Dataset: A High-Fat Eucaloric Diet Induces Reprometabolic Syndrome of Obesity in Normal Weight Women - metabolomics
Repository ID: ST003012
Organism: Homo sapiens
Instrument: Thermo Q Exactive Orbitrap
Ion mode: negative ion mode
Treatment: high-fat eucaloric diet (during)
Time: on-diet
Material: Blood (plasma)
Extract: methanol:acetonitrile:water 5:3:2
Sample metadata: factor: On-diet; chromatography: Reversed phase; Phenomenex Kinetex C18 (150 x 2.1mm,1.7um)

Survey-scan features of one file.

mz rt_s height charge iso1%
93.044 144 2.0e5 - -
112.050 144 1.9e5 - -
170.046 144 1.8e5 - -
192.077 144 1.8e5 - -
163.098 144 1.4e5 - -
179.093 144 1.4e5 - -
137.071 144 1.1e5 - -
190.109 144 1.1e5 - -
214.092 144 1.1e5 - -
203.057 144 9.9e4 - -
226.092 144 9.8e4 - -
178.073 144 9.0e4 - -
126.066 144 8.7e4 - -
253.084 144 8.2e4 - -
267.158 144 7.6e4 - -
129.029 144 6.6e4 - -
529.466 145 1.6e5 - -
389.257 145 1.2e5 - -
443.280 145 1.1e5 - -
607.444 145 9.9e4 - -
208.062 145 9.2e4 - -
232.084 145 8.6e4 - -
169.061 145 7.8e4 - -
781.519 145 5.6e4 - -
299.259 145 2.1e5 - -
463.344 145 1.0e5 - -
527.254 145 1.6e5 - -
148.087 145 1.1e5 - -
292.132 145 9.7e4 - -
267.111 145 8.8e4 - -
172.087 145 8.0e4 - -
244.120 145 6.5e4 - -
779.518 146 1.9e5 1 56
509.261 146 1.4e5 - -
389.289 146 1.0e5 - -
513.238 146 9.9e4 - -
525.201 146 3.2e5 - -
470.285 146 2.0e5 - -
545.264 146 1.1e5 - -
468.235 146 9.1e4 - -
795.575 146 7.7e4 - -
164.057 146 7.4e4 - -
657.336 146 7.4e4 - -
418.344 146 5.6e4 - -
266.116 147 2.8e5 - -
115.029 147 2.5e5 - -
280.132 147 2.0e5 - -
299.202 147 2.0e5 - -
123.066 147 1.9e5 - -
170.071 147 1.7e5 - -
173.057 147 1.7e5 - -
521.259 147 1.4e5 - -
125.054 147 1.4e5 - -
197.057 147 1.1e5 - -
132.038 147 1.1e5 - -
147.074 147 1.0e5 - -
162.086 147 9.7e4 - -
347.263 147 9.1e4 - -
221.104 147 9.0e4 - -
387.294 147 9.0e4 - -
231.088 147 7.3e4 - -
290.116 147 7.2e4 - -
135.075 147 7.1e4 - -
256.132 147 7.0e4 - -
162.030 147 6.2e4 - -
119.035 147 2.2e5 - -
243.100 147 2.2e5 - -
94.028 147 1.2e5 - -
409.262 147 1.1e5 - -
185.057 147 9.6e4 - -
258.100 147 7.8e4 - -
168.077 147 7.5e4 - -
230.068 147 5.6e4 - -
389.331 147 1.1e5 - -
531.249 147 9.3e4 - -
751.548 147 8.5e4 1 69
375.314 147 7.1e4 - -
389.344 147 5.9e4 - -
362.286 147 5.3e4 - -
106.043 148 2.9e5 - -
223.028 148 2.6e5 - -
240.058 148 1.3e5 - -
456.270 148 1.1e5 - -
211.098 148 5.9e4 - -
483.369 148 8.6e4 - -
144.043 148 6.1e4 - -
113.071 149 1.1e5 - -
240.089 149 1.0e5 - -
246.100 149 8.7e4 - -
268.096 149 7.8e4 - -
341.270 149 7.0e4 - -
421.299 149 5.2e4 - -
251.202 149 1.9e5 - -
281.127 150 7.5e4 - -
139.061 150 6.1e4 - -
106.047 150 5.3e4 - -
116.931 150 7.2e4 - -
122.032 150 6.2e4 - -
220.084 150 5.2e4 - -
100.998 150 3.5e5 - -
249.089 150 1.0e5 - -
446.242 150 9.2e4 - -
290.116 150 5.2e4 - -
187.098 151 2.3e5 - -
535.274 151 1.4e5 - -
451.343 151 6.0e4 - -
701.535 151 5.5e4 - -
313.079 151 5.1e4 - -
85.028 151 4.6e4 - -
271.228 151 1.9e5 - -
492.282 151 1.5e5 - -
517.390 151 1.2e5 - -
612.332 151 1.1e5 - -
587.340 151 6.9e4 - -
431.318 151 6.8e4 - -
375.262 151 4.6e4 - -
465.359 151 1.0e5 - -
437.328 151 9.0e4 - -
607.514 152 1.3e5 - -
323.223 152 1.0e5 - -
345.205 152 6.3e4 - -
657.529 152 1.3e5 - -
551.363 152 7.8e4 - -
340.203 152 6.9e4 - -
171.102 153 2.9e5 - -
197.083 153 2.4e5 - -
241.121 153 2.2e5 - -
202.109 153 2.1e5 - -
269.116 153 1.3e5 - -
201.097 153 1.1e5 - -
215.093 153 1.1e5 - -
305.127 153 1.1e5 - -
250.085 153 1.1e5 - -
292.132 153 1.1e5 - -
178.072 153 1.0e5 - -
265.121 153 9.8e4 - -
253.084 153 9.8e4 - -
240.089 153 9.3e4 - -
164.057 153 9.0e4 - -
162.030 153 8.7e4 - -
214.092 153 8.5e4 - -
213.078 153 8.4e4 - -
270.111 153 7.8e4 - -
192.088 153 7.8e4 - -
236.094 153 7.8e4 - -
137.082 153 7.7e4 - -
221.104 153 7.5e4 - -
135.944 153 7.5e4 - -
231.088 153 7.3e4 - -
230.068 153 6.1e4 - -
218.068 153 5.7e4 - -
106.036 153 2.5e5 - -
239.202 153 1.6e5 - -
313.239 153 1.3e5 - -
377.274 153 1.1e5 - -
443.317 153 8.4e4 - -
246.100 153 7.8e4 - -
208.062 154 7.4e4 - -
701.536 154 6.0e4 - -
361.278 154 1.5e5 - -
526.203 154 1.3e5 - -
535.406 154 1.0e5 - -
481.302 154 8.7e4 - -
840.577 154 8.1e4 - -
749.533 154 7.4e4 - -
495.318 154 7.2e4 - -
421.300 154 6.6e4 - -
375.262 154 5.2e4 - -
311.296 155 3.5e5 1 26
687.579 155 1.8e5 1 51
157.086 155 1.5e5 - -
110.023 155 1.1e5 - -
489.359 155 8.3e4 - -
168.077 155 7.8e4 - -
373.278 155 7.1e4 - -
347.263 155 7.0e4 - -
112.039 155 6.8e4 - -
268.096 155 6.4e4 - -
96.066 155 5.2e4 - -
156.944 155 4.9e4 - -
146.024 155 5.4e4 - -
413.291 155 7.9e4 - -
203.105 155 6.1e4 - -
244.084 156 1.1e5 - -
141.066 156 9.4e4 - -
238.110 156 7.5e4 - -
206.068 156 6.7e4 - -
174.041 156 6.5e4 - -
123.038 156 6.1e4 - -
245.116 156 5.6e4 - -
129.029 156 5.3e4 - -
319.143 156 5.5e4 - -
337.312 157 1.1e5 - -
803.564 157 6.2e4 - -
419.317 157 5.8e4 - -
178.081 157 4.6e4 - -
633.529 157 1.2e5 - -
116.931 157 1.1e5 - -
220.084 157 5.9e4 - -
135.075 157 5.0e4 - -
